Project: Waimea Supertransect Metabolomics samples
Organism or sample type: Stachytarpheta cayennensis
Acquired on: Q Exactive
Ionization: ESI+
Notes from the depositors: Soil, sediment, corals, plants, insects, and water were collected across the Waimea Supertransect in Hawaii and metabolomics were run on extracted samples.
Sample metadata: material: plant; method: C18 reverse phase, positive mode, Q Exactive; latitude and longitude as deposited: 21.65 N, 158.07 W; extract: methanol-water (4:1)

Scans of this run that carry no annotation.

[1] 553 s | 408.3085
strong (>30%): 250.178 81.019 94.027
medium (5-30%): 221.175 164.105 178.121 266.172 206.152 192.136 150.089 136.074 236.163 248.163 108.042 220.167 95.035
weak (<5%): 123.066 122.058 163.824 198.851 196.054

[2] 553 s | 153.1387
strong (>30%): 153.139
medium (5-30%): 89.003 117.960
weak (<5%): 98.008 112.018 135.970 101.011 140.976 79.997 100.015 88.005 118.968 115.964 111.092

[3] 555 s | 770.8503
strong (>30%): 226.951 158.964 90.977
medium (5-30%): 362.926 430.913
weak (<5%): 294.938 336.816 430.335

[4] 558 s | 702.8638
strong (>30%): 226.952 158.964 90.977
medium (5-30%): 362.926 294.940
weak (<5%): 430.913

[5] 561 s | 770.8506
strong (>30%): 226.952 158.964 90.977
medium (5-30%): 362.927 430.914
weak (<5%): 294.939 554.158

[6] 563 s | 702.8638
strong (>30%): 226.952 158.964 90.977
medium (5-30%): 362.927 630.236 430.916
weak (<5%): 294.940 629.235

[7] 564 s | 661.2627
strong (>30%): 629.238
medium (5-30%): 570.225 567.237 252.877 184.889 553.222 661.257 585.245 320.864 511.212 172.053 456.831 388.852 83.100

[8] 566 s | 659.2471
strong (>30%): 659.247 583.233
medium (5-30%): 533.255 615.257 600.230 150.881 168.867

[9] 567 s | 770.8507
strong (>30%): 226.952 158.964 90.977
medium (5-30%): 362.926 430.913
weak (<5%): 294.938

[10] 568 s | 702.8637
strong (>30%): 226.952 158.964 90.977
medium (5-30%): 362.926 430.914
weak (<5%): 294.938

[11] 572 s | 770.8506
strong (>30%): 226.952 158.964 90.977
medium (5-30%): 362.926 430.914
weak (<5%): 294.939

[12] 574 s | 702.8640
strong (>30%): 226.952 158.964 90.977
medium (5-30%): 362.926
weak (<5%): 430.915 294.939

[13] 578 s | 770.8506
strong (>30%): 226.952 158.964 90.977
medium (5-30%): 362.927 430.914
weak (<5%): 294.940

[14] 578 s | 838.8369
strong (>30%): 226.952 158.964
medium (5-30%): 90.977 362.926 430.914 294.939

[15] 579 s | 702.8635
strong (>30%): 226.952 158.964 90.977
medium (5-30%): 362.926 430.913
weak (<5%): 294.940

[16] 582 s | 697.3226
strong (>30%): 697.323 451.253
medium (5-30%): 653.297 509.290 551.263 437.235 465.229 523.271 423.216 421.238 566.287 535.269 538.297
weak (<5%): 395.237 176.085 307.359 332.026 431.097 691.261 495.280

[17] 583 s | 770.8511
strong (>30%): 226.952 158.964 90.977
medium (5-30%): 362.926 430.914
weak (<5%): 294.940

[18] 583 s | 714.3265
strong (>30%): 714.328 654.303 655.313
medium (5-30%): 632.325 584.260 568.267 220.953 226.951 480.351 331.380 141.969 412.797 453.852 75.880

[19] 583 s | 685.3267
strong (>30%): 685.323 625.220
medium (5-30%): 625.306 598.315 451.251 653.292 423.221 672.848 566.288 567.295 581.251 361.758 152.107 327.849 345.380

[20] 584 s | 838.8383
strong (>30%): 226.951 158.964
medium (5-30%): 90.977 362.927 430.913
weak (<5%): 294.939

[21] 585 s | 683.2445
strong (>30%): 623.225
medium (5-30%): 557.250 579.235 547.206 607.230
weak (<5%): 683.252 581.148 390.315 615.813 367.673 432.040 480.822 95.108 216.920 90.977

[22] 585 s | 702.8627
strong (>30%): 226.952 158.964 90.977
medium (5-30%): 362.926
weak (<5%): 294.939 430.914

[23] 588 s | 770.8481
strong (>30%): 226.952 158.964 90.977
medium (5-30%): 362.927 430.914
weak (<5%): 294.940 645.268

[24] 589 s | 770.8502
strong (>30%): 226.952 158.964 90.977
medium (5-30%): 362.926 430.914
weak (<5%): 294.939

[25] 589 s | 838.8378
strong (>30%): 226.952 158.964 90.977
medium (5-30%): 362.926 430.914
weak (<5%): 294.940

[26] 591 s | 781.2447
strong (>30%): 607.229 645.268 637.240 629.211 585.248
medium (5-30%): 613.242
weak (<5%): 537.224 561.219 627.260 619.227 569.249 689.227 521.193

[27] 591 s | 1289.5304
strong (>30%): 667.250 607.229 645.269 649.239
medium (5-30%): 635.226 585.246 591.232 637.235 559.205 617.209
weak (<5%): 627.261 503.177 477.463 613.244 795.592 299.174 379.833 503.871 93.030

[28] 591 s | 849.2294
strong (>30%): 607.230
medium (5-30%): 637.240 645.269 629.210 585.248 689.234 667.247
weak (<5%): 613.240 649.243

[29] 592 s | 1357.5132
strong (>30%): 645.269 629.212 689.232
medium (5-30%): 607.226 585.249 613.222 657.206

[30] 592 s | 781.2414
strong (>30%): 645.269 607.230 637.239 629.213
medium (5-30%): 585.248 613.246
weak (<5%): 226.951 673.977 743.035 537.232 689.224 91.952 334.712 630.395 501.947 233.788

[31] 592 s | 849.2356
strong (>30%): 607.229 645.270
medium (5-30%): 637.240 629.212 585.250 607.323 689.235 667.253 561.220
weak (<5%): 631.057 188.237

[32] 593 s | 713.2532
strong (>30%): 645.269 607.230
medium (5-30%): 585.251 637.239 613.240
weak (<5%): 537.224 586.252 627.254

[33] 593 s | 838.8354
strong (>30%): 226.951 158.964 90.977
medium (5-30%): 362.926 430.914
weak (<5%): 294.938 498.901

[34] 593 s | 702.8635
strong (>30%): 226.952 158.964 90.977
medium (5-30%): 362.926
weak (<5%): 430.913 294.939

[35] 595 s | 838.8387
strong (>30%): 226.952 158.964
medium (5-30%): 90.977 362.926 430.915
weak (<5%): 294.939 498.898

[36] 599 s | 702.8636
strong (>30%): 226.952 158.964 90.977
medium (5-30%): 362.926
weak (<5%): 294.939 430.914

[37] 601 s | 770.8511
strong (>30%): 226.952 158.964 90.977
medium (5-30%): 362.926 430.914
weak (<5%): 294.939

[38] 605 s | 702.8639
strong (>30%): 226.952 158.964 90.977
medium (5-30%): 362.926 294.939
weak (<5%): 430.913

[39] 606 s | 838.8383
strong (>30%): 226.952 158.964
medium (5-30%): 90.977 362.926 430.914
weak (<5%): 294.938

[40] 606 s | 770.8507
strong (>30%): 226.952 158.964 90.977
medium (5-30%): 362.926 430.914
weak (<5%): 294.939

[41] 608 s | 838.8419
strong (>30%): 226.951 158.964 90.977
medium (5-30%): 362.926 430.914
weak (<5%): 294.939

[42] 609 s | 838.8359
strong (>30%): 226.952 158.964 90.977
medium (5-30%): 362.926 430.914
weak (<5%): 294.939

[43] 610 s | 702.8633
strong (>30%): 226.952 158.964 90.977
medium (5-30%): 362.926 430.915
weak (<5%): 294.939

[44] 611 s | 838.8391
strong (>30%): 226.952 158.964 90.977
medium (5-30%): 362.927 430.914
weak (<5%): 294.939 498.900

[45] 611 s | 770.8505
strong (>30%): 226.952 158.964 90.977
medium (5-30%): 362.926 430.913
weak (<5%): 294.939

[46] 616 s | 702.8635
strong (>30%): 226.952 158.964 90.977
medium (5-30%): 362.927
weak (<5%): 430.915 294.939

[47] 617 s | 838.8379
strong (>30%): 226.952 158.964
medium (5-30%): 90.977 362.927 430.914
weak (<5%): 294.939

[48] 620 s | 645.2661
strong (>30%): 645.269
medium (5-30%): 585.245 613.244
weak (<5%): 537.227 578.948 91.952 420.694 477.783 319.184 273.869 152.147

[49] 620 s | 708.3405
strong (>30%): 551.265 517.258
medium (5-30%): 621.272 589.243 664.351 646.337 690.327 200.952 500.287 559.296 551.339 507.276 708.338 586.316 552.275 367.238 287.320 336.925 375.015 150.948 226.955 83.910

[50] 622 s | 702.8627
strong (>30%): 226.951 158.964 90.977
medium (5-30%): 362.927
weak (<5%): 430.915 294.938

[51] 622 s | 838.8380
strong (>30%): 226.952 158.964 90.977
medium (5-30%): 362.926 430.914
weak (<5%): 294.940
